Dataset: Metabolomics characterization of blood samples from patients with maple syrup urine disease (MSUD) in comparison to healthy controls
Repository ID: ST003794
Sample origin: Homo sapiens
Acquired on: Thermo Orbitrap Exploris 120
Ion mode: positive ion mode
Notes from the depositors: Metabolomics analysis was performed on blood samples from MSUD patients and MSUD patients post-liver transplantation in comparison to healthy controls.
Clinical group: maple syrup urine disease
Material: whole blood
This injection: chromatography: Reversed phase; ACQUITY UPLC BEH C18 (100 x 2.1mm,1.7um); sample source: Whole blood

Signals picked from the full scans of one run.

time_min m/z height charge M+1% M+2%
1.56 373.047 1.9e5 - - -
1.57 388.110 1.0e6 - - -
1.57 336.104 7.9e5 - - -
1.57 244.078 4.2e5 - - -
1.57 384.612 2.4e5 - - -
1.57 377.100 2.2e5 - - -
1.57 516.728 1.5e6 2 55 -
1.57 294.155 1.4e6 - - -
1.57 165.113 1.4e6 - - -
1.57 391.227 1.3e6 3 50 -
1.57 366.133 1.2e6 - - -
1.57 297.168 1.2e6 2 26 -
1.57 240.094 1.1e6 - - -
1.57 203.139 1.1e6 - - -
1.57 365.211 1.1e6 2 42 -
1.57 438.585 1.0e6 3 65 -
1.57 167.056 9.5e5 - - -
1.57 378.133 9.3e5 - - -
1.57 308.091 9.2e5 - - -
1.57 371.643 9.1e5 - - -
1.57 216.626 8.7e5 - - -
1.57 151.097 8.6e5 - - -
1.57 102.128 8.0e5 - - -
1.57 215.139 7.1e5 - - -
1.57 220.137 7.1e5 - - -
1.57 411.617 7.0e5 - - -
1.57 188.614 6.6e5 - - -
1.57 270.145 6.5e5 - - -
1.57 245.137 6.2e5 - - -
1.57 262.165 5.9e5 - - -
1.57 218.146 5.7e5 - - -
1.57 276.144 5.7e5 - - -
1.57 364.873 5.5e5 - - -
1.57 138.091 5.3e5 - - -
1.57 201.123 5.2e5 - - -
1.57 427.225 5.1e5 - - -
1.57 414.906 4.8e5 - - -
1.57 249.054 4.8e5 - - -
1.57 334.088 4.7e5 - - -
1.57 676.335 4.5e5 - - -
1.57 218.132 4.3e5 - - -
1.57 208.629 4.1e5 - - -
1.57 466.113 4.1e5 - - -
1.57 180.102 4.1e5 - - -
1.57 213.123 4.0e5 - - -
1.57 491.144 3.9e5 - - -
1.57 612.128 3.8e5 - - -
1.57 314.091 3.5e5 - - -
1.57 422.123 3.3e5 - - -
1.57 168.065 3.2e5 - - -
1.57 244.645 3.2e5 - - -
1.57 343.094 3.2e5 - - -
1.57 472.756 3.1e5 - - -
1.57 447.971 2.7e5 - - -
1.57 272.160 2.6e5 - - -
1.57 363.177 2.5e5 - - -
1.57 464.081 2.5e5 - - -
1.57 461.134 2.2e5 - - -
1.57 242.151 2.2e5 - - -
1.57 184.097 2.0e5 - - -
1.57 314.171 1.9e5 - - -
1.57 425.116 1.7e5 - - -
1.57 295.129 1.2e6 - - -
1.57 310.176 1.1e6 - - -
1.57 472.240 9.5e5 - - -
1.57 886.264 9.0e5 - - -
1.57 194.118 8.6e5 - - -
1.57 422.159 7.2e5 - - -
1.57 217.155 6.7e5 - - -
1.57 279.134 6.4e5 - - -
1.57 340.684 6.3e5 - - -
1.57 281.113 6.2e5 - - -
1.57 235.671 6.2e5 - - -
1.57 210.112 6.1e5 - - -
1.57 367.150 5.9e5 - - -
1.57 461.249 5.5e5 3 60 -
1.57 425.998 5.2e5 - - -
1.57 493.196 5.2e5 - - -
1.57 223.108 5.0e5 - - -
1.57 223.523 4.5e5 - - -
1.57 404.148 4.4e5 - - -
1.57 272.135 4.4e5 - - -
1.57 475.149 4.4e5 - - -
1.57 162.058 4.3e5 - - -
1.57 184.060 3.9e5 - - -
1.57 322.077 3.5e5 - - -
1.57 191.081 3.4e5 - - -
1.57 732.942 3.3e5 - - -
1.57 237.087 3.2e5 - - -
1.57 490.251 3.1e5 - - -
1.57 371.036 2.9e5 - - -
1.57 196.097 2.9e5 - - -
1.57 204.123 2.9e5 - - -
1.57 436.138 2.7e5 - - -
1.57 212.092 2.6e5 - - -
1.57 226.107 2.4e5 - - -
1.57 300.180 1.8e5 - - -
1.57 480.165 1.8e5 - - -
1.58 514.134 1.3e6 - - -
1.58 621.820 1.2e6 - - -
